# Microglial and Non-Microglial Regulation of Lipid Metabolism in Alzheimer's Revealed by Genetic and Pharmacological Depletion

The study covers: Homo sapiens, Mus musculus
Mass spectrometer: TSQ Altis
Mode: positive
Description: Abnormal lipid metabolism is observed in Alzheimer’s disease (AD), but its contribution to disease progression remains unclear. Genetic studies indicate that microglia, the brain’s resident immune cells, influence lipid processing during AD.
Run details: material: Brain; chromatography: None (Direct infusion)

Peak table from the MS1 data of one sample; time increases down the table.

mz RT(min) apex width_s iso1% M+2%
910.2 0.84 3.6e5 7 - -
656.2 0.84 3.2e5 273 - -
616.4 0.84 3.1e5 13 - -
661.1 0.84 3.6e5 6 - -
590.3 0.85 3.6e5 11 - -
720.6 0.85 3.5e5 256 - -
510.8 0.85 3.2e5 4 - -
702.9 0.85 3.1e5 6 - -
649.9 0.85 3.0e5 4 - -
971.7 0.86 3.7e5 3 - -
918.3 0.86 3.6e5 8 - -
724.8 0.86 3.3e5 4 - -
665.7 0.86 3.2e5 5 - -
540.6 0.86 2.9e5 13 - -
506.9 0.86 2.9e5 6 - -
505.1 0.86 2.7e5 12 - -
708.8 0.87 3.5e5 4 - -
610.3 0.87 3.3e5 6 - -
964.3 0.87 3.1e5 2 - -
561.5 0.87 3.1e5 9 - -
624.3 0.87 2.9e5 9 - -
583.7 0.87 2.8e5 5 - -
532.0 0.88 3.4e5 10 - -
870.8 0.88 3.0e5 6 - -
600.8 0.89 3.7e5 5 - -
667.2 0.89 3.6e5 10 - -
556.2 0.90 3.7e5 5 - -
632.8 0.90 3.7e5 17 - -
989.4 0.90 3.7e5 256 - -
937.3 0.90 3.5e5 249 - -
658.5 0.90 3.5e5 254 - -
686.5 0.90 3.4e5 8 - -
636.7 0.90 3.3e5 4 - -
528.2 0.90 3.2e5 5 - -
685.4 0.90 3.0e5 4 - -
718.4 0.90 2.9e5 250 - -
581.5 0.90 2.9e5 12 - -
895.1 0.90 2.8e5 3 - -
518.2 0.90 2.5e5 7 - -
955.9 0.90 3.7e5 251 - -
963.7 0.90 3.7e5 256 - -
920.2 0.90 3.1e5 4 - -
979.9 0.90 3.0e5 257 - -
727.1 0.90 2.7e5 3 - -
637.4 0.91 3.6e5 5 - -
887.5 0.91 3.5e5 6 - -
996.0 0.91 3.4e5 247 - -
668.4 0.91 3.4e5 263 - -
614.6 0.91 3.4e5 258 - -
697.7 0.91 3.4e5 3 - -
618.2 0.91 3.3e5 6 - -
643.4 0.91 3.2e5 16 - -
980.9 0.91 3.0e5 2 - -
685.9 0.91 2.8e5 251 - -
533.9 0.91 2.4e5 6 - -
654.7 0.92 3.4e5 265 - -
666.3 0.92 3.2e5 3 - -
729.0 0.92 2.8e5 254 - -
907.3 0.93 3.5e5 4 - -
707.2 0.93 3.5e5 6 - -
583.4 0.93 3.5e5 7 - -
579.8 0.93 3.3e5 6 - -
646.8 0.93 3.2e5 5 - -
952.3 0.93 3.2e5 250 - -
654.1 0.93 2.8e5 4 - -
584.1 0.93 2.7e5 4 - -
509.9 0.94 3.7e5 6 - -
708.0 0.94 3.7e5 5 - -
885.4 0.94 3.7e5 248 - -
908.0 0.94 3.3e5 4 - -
623.3 0.94 3.3e5 252 - -
542.0 0.94 2.3e5 6 - -
582.9 0.95 3.7e5 9 - -
549.4 0.95 3.7e5 8 - -
940.2 0.95 3.6e5 11 - -
623.7 0.95 3.4e5 24 - -
905.3 0.95 3.4e5 260 - -
684.8 0.95 3.3e5 249 - -
966.0 0.95 3.2e5 6 - -
898.8 0.95 3.1e5 2 - -
504.4 0.95 2.9e5 8 - -
596.6 0.95 2.8e5 3 - -
611.5 0.95 2.5e5 256 - -
600.4 0.95 3.7e5 15 - -
666.1 0.95 3.7e5 250 - -
900.6 0.95 3.7e5 5 - -
626.8 0.95 3.6e5 15 - -
554.3 0.95 3.6e5 13 - -
686.9 0.95 3.4e5 250 - -
638.5 0.95 3.3e5 263 - -
954.0 0.95 3.2e5 249 - -
675.8 0.95 3.2e5 251 - -
821.8 0.96 3.7e5 248 - -
991.9 0.96 3.7e5 3 - -
978.5 0.96 3.2e5 268 - -
715.6 0.96 3.2e5 255 - -
539.9 0.96 3.1e5 6 - -
500.4 0.96 2.9e5 9 - -
506.3 0.96 1.9e5 5 - -
558.6 0.97 3.6e5 13 - -
609.4 0.97 3.6e5 248 - -
650.2 0.97 3.6e5 249 - -
663.4 0.97 3.5e5 248 - -
929.2 0.97 3.5e5 248 - -
965.1 0.97 3.3e5 248 - -
704.4 0.97 3.1e5 256 - -
949.2 0.97 2.8e5 3 - -
514.1 0.97 2.8e5 4 - -
664.8 0.97 2.7e5 254 - -
616.6 0.97 2.5e5 253 - -
685.2 0.97 2.4e5 4 - -
919.1 0.98 3.7e5 252 - -
603.1 0.98 3.6e5 273 - -
972.0 0.98 3.6e5 251 - -
860.1 0.98 3.4e5 4 - -
649.4 0.98 3.4e5 245 - -
942.8 0.98 3.3e5 249 - -
728.1 0.98 3.3e5 251 - -
646.4 0.98 3.3e5 251 - -
715.1 0.98 3.2e5 252 - -
676.5 0.98 3.2e5 247 - -
654.4 0.98 3.1e5 263 - -
580.5 0.98 2.8e5 12 - -
612.0 0.98 2.7e5 251 - -
727.1 0.98 2.2e5 244 - -
642.8 0.99 3.7e5 245 - -
977.8 0.99 3.7e5 248 - -
613.2 0.99 3.6e5 249 - -
600.8 0.99 3.6e5 244 - -
690.0 0.99 3.0e5 244 - -
666.4 0.99 3.0e5 245 - -
876.1 0.99 3.0e5 250 - -
634.0 0.99 2.9e5 245 - -
825.7 0.99 2.8e5 244 - -
671.4 1.00 3.7e5 246 - -
620.0 1.00 3.5e5 243 - -
709.5 1.00 3.5e5 273 - -
590.8 1.00 3.4e5 12 - -
888.1 1.00 3.4e5 246 - -
518.9 1.00 3.4e5 4 - -
980.5 1.00 3.3e5 253 - -
562.9 1.00 3.3e5 4 - -
870.0 1.00 3.2e5 246 - -
924.7 1.00 3.1e5 245 - -
577.6 1.00 3.0e5 7 - -
630.1 1.00 2.9e5 247 - -
632.3 1.00 2.8e5 270 - -
667.5 1.00 3.4e5 261 - -
989.1 1.00 3.1e5 262 - -
616.1 1.00 3.0e5 250 - -
853.2 1.00 2.8e5 246 - -
714.3 5.02 2.7e5 252 - -
655.7 5.02 2.6e5 254 - -
906.1 5.03 2.5e5 251 - -
859.0 5.03 2.3e5 244 - -
898.7 5.04 3.7e5 6 - -
992.3 5.04 3.7e5 257 - -
884.7 5.04 3.5e5 249 - -
925.9 5.04 2.7e5 255 - -
643.7 5.04 2.5e5 245 - -
717.0 5.04 2.1e5 246 - -
999.6 5.04 1.6e5 8 - -
668.1 5.06 3.1e5 10 - -
610.8 5.06 2.7e5 261 - -
954.5 5.07 3.5e5 49 - -
708.7 5.07 3.2e5 249 - -
977.4 5.08 3.0e5 275 - -
688.9 5.08 2.9e5 9 - -
643.2 5.08 2.8e5 258 - -
865.1 5.08 2.8e5 14 - -
983.3 5.10 3.1e5 36 - -
697.0 5.10 2.6e5 5 - -
958.5 5.11 3.7e5 40 - -
631.6 5.11 3.5e5 3 - -
642.4 5.11 3.5e5 16 - -
888.5 5.11 3.3e5 45 - -
728.5 5.11 3.2e5 8 - -
686.5 5.11 3.0e5 251 - -
727.0 5.11 2.4e5 8 - -
634.5 5.11 1.6e5 7 - -
913.7 5.12 3.1e5 18 - -
927.1 5.12 3.0e5 10 - -
652.9 5.12 2.5e5 9 - -
993.9 5.15 2.0e5 6 - -
998.0 5.15 1.9e5 3 - -
847.0 5.16 3.5e5 6 - -
981.6 5.16 3.4e5 271 - -
609.4 5.16 3.0e5 14 - -
743.6 5.16 2.8e5 8 - -
716.6 5.16 2.6e5 10 - -
729.8 5.16 2.6e5 256 - -
823.1 5.18 3.6e5 12 - -
901.6 5.18 3.2e5 255 - -
672.6 5.18 2.9e5 11 - -
895.2 5.18 2.8e5 7 - -
959.1 5.18 2.7e5 12 - -
919.6 5.18 2.6e5 254 - -
646.0 5.18 2.3e5 252 - -
616.9 5.18 2.3e5 6 - -
614.0 5.18 2.1e5 9 - -
984.4 5.19 3.6e5 7 - -
892.7 5.19 3.4e5 7 - -
666.5 5.19 2.8e5 7 - -
829.2 5.19 2.8e5 8 - -
966.8 5.19 2.7e5 22 - -
702.9 5.19 2.5e5 13 - -
714.0 5.19 2.1e5 10 - -
670.6 5.20 3.3e5 8 - -
658.8 5.20 3.0e5 277 - -
986.2 5.20 3.0e5 13 - -
731.1 5.20 2.9e5 6 - -
655.3 5.20 2.9e5 35 - -
627.4 5.20 2.9e5 260 - -
857.3 5.20 2.7e5 9 - -
883.6 5.22 3.4e5 15 - -
920.7 5.22 3.2e5 8 - -
869.9 5.22 3.2e5 6 - -
750.9 5.22 3.0e5 9 - -
993.0 5.22 2.7e5 14 - -
941.2 5.22 2.6e5 6 - -
720.1 5.22 2.3e5 14 - -
689.9 5.22 1.9e5 6 - -
910.6 5.23 3.4e5 13 - -
705.6 5.23 3.2e5 17 - -
903.1 5.23 3.1e5 10 - -
904.1 5.23 3.0e5 10 - -
990.0 5.23 2.9e5 14 - -
634.2 5.23 2.5e5 33 - -
610.1 5.23 2.3e5 257 - -
995.6 5.24 3.4e5 9 - -
707.7 5.26 3.3e5 8 - -
968.1 5.26 2.6e5 10 - -
936.2 5.26 2.6e5 10 - -
878.0 5.26 2.4e5 7 - -
663.4 5.27 3.3e5 19 - -
640.8 5.27 3.0e5 15 - -
608.2 5.27 2.8e5 307 - -
685.0 5.27 2.8e5 10 - -
678.7 5.27 2.6e5 13 - -
940.9 5.28 2.9e5 16 - -
631.8 5.28 2.6e5 6 - -
730.8 5.28 2.1e5 11 - -
996.1 5.30 3.3e5 23 - -
690.5 5.30 3.1e5 270 - -
917.3 5.30 3.0e5 266 - -
974.7 5.30 3.0e5 270 - -
687.2 5.30 3.0e5 16 - -
745.2 5.30 2.9e5 23 - -
953.2 5.30 2.5e5 16 - -
977.1 5.30 2.2e5 4 - -
785.8 5.31 3.7e5 7 - -
914.5 5.31 3.6e5 33 - -
887.5 5.31 3.2e5 18 - -
614.3 5.31 2.4e5 14 - -
877.1 5.31 2.1e5 6 - -
942.1 5.32 2.8e5 14 - -
616.4 5.32 2.5e5 69 - -
967.3 5.32 2.5e5 5 - -
868.5 5.34 3.7e5 30 - -
901.5 5.34 3.2e5 11 - -
685.9 5.34 2.7e5 17 - -
952.1 5.34 2.5e5 21 - -
900.0 5.34 2.3e5 13 - -
615.1 5.34 2.3e5 14 - -
718.1 5.34 2.1e5 8 - -
732.1 5.34 1.8e5 7 - -
668.1 5.35 2.8e5 8 - -
625.8 5.35 2.3e5 7 - -
862.0 5.35 2.3e5 7 - -
762.3 5.36 3.6e5 13 - -
970.5 5.36 3.4e5 22 - -
907.1 5.36 3.2e5 13 - -
806.1 5.36 3.0e5 6 - -
611.1 5.36 2.9e5 27 - -
688.4 5.38 3.7e5 39 - -
919.7 5.38 3.1e5 13 - -
610.2 5.38 2.8e5 18 - -
691.1 5.38 2.7e5 11 - -
965.6 5.38 2.6e5 14 - -
991.1 5.38 2.3e5 6 - -
988.8 5.39 3.4e5 18 - -
899.4 5.39 3.2e5 7 - -
686.8 5.39 3.1e5 11 - -
708.7 5.39 3.0e5 6 - -
705.3 5.39 2.5e5 3 - -
702.7 5.39 2.1e5 6 - -
899.6 5.40 3.3e5 33 - -
673.3 5.40 2.8e5 30 - -
717.6 5.40 2.5e5 12 - -
883.3 5.40 2.4e5 10 - -
959.0 5.42 3.2e5 7 92 -
932.6 5.42 3.1e5 29 - -
875.7 5.42 2.8e5 3 - -
611.9 5.42 2.5e5 19 - -
709.8 5.42 2.3e5 9 - -
619.5 5.42 2.3e5 11 - -
979.6 5.43 3.7e5 15 - -
893.3 5.43 3.2e5 27 - -
920.8 5.43 3.1e5 10 - -
660.9 5.43 2.8e5 28 - -
889.3 5.43 2.5e5 10 - -
887.8 5.43 2.1e5 10 - -
726.0 5.44 2.8e5 21 - -
913.9 5.44 2.7e5 6 - -
923.1 5.44 2.7e5 14 - -
705.0 5.44 2.5e5 5 - -
968.8 5.44 2.4e5 10 - -
928.3 5.46 3.4e5 2 - -
825.1 5.46 3.3e5 6 - -
957.7 5.46 3.1e5 18 - -
657.3 5.46 2.7e5 10 - -
949.7 5.46 2.5e5 14 - -
633.2 5.46 2.3e5 11 - -
916.8 5.46 2.0e5 7 - -
608.5 5.46 2.0e5 10 - -
622.6 5.46 1.5e5 7 - -
603.0 5.47 3.2e5 37 - -
728.4 5.47 3.1e5 42 - -
966.0 5.47 2.7e5 10 - -
915.2 5.47 2.7e5 6 - -
989.4 5.47 2.7e5 4 - -
664.2 5.47 2.5e5 18 - -
620.4 5.48 3.6e5 24 - -
872.8 5.48 3.5e5 32 - -
749.5 5.48 3.4e5 13 - -
937.9 5.48 3.2e5 16 - -
869.8 5.48 2.9e5 8 - -
643.1 5.48 2.8e5 10 - -
986.9 5.48 2.8e5 27 - -
714.0 5.48 2.3e5 10 - -
992.2 5.50 3.7e5 12 - -
847.7 5.50 3.5e5 8 - -
978.3 5.50 3.2e5 12 - -
827.7 5.50 3.0e5 10 - -
613.9 5.50 3.0e5 14 - -
882.8 5.50 2.5e5 10 - -
628.9 5.50 2.3e5 18 - -
687.7 5.51 3.6e5 6 - -
745.9 5.51 3.2e5 16 - -
981.9 5.51 2.9e5 22 - -
986.5 5.51 2.9e5 22 - -
905.5 5.52 3.7e5 58 - -
833.8 5.52 3.3e5 6 - -
974.8 5.52 3.1e5 8 - -
995.7 5.52 2.8e5 7 - -
917.7 5.52 2.7e5 18 - -
659.7 5.52 2.7e5 15 - -
634.7 5.52 2.3e5 23 - -
726.5 5.54 3.7e5 281 - -
685.0 5.54 3.4e5 8 - -
945.0 5.54 3.4e5 11 - -
926.4 5.54 3.3e5 43 - -
987.3 5.54 2.9e5 6 - -
778.0 5.54 2.5e5 11 - -
656.8 5.54 2.5e5 9 - -
699.1 5.54 2.4e5 6 - -
625.7 5.54 2.3e5 10 - -
708.0 5.54 2.3e5 6 - -
705.6 5.55 3.2e5 22 - -
925.4 5.55 3.1e5 36 - -
950.2 5.55 3.1e5 27 - -
656.1 5.55 1.4e5 8 - -
935.4 5.56 3.3e5 40 - -
879.9 5.56 3.0e5 17 - -
675.0 5.56 2.7e5 10 - -
891.8 5.56 2.5e5 7 - -
973.7 5.58 3.5e5 21 - -
991.8 5.58 3.1e5 9 - -
642.0 5.58 3.0e5 9 - -
972.0 5.58 2.9e5 9 - -
963.2 5.58 2.8e5 14 - -
702.4 5.58 2.5e5 10 - -
618.6 5.58 2.4e5 6 - -
919.1 5.58 2.2e5 6 - -
970.3 5.59 3.3e5 30 - -
959.9 5.59 2.9e5 8 - -
901.0 5.59 2.8e5 6 - -
940.0 5.59 2.6e5 14 - -
620.1 5.59 1.9e5 6 - -
922.6 5.60 3.6e5 33 - -
713.2 5.60 2.7e5 17 - -
638.5 5.62 3.5e5 15 - -
704.5 5.62 3.3e5 34 - -
957.9 5.62 3.0e5 12 - -
614.8 5.62 2.8e5 19 - -
621.7 5.62 2.3e5 14 - -
718.8 5.62 1.9e5 5 - -
625.3 5.63 3.7e5 37 64 -
617.7 5.63 3.2e5 19 - -
900.3 5.63 3.1e5 6 - -
661.9 5.63 3.1e5 4 - -
893.9 5.63 2.9e5 20 - -
613.4 5.63 2.8e5 36 - -
624.3 5.63 2.4e5 59 - -
975.2 5.63 2.4e5 25 - -
862.9 5.63 2.0e5 6 - -
992.9 5.64 3.4e5 3 - -
976.1 5.64 3.3e5 13 - -
708.8 5.64 2.9e5 8 - -
727.9 5.64 2.4e5 5 - -
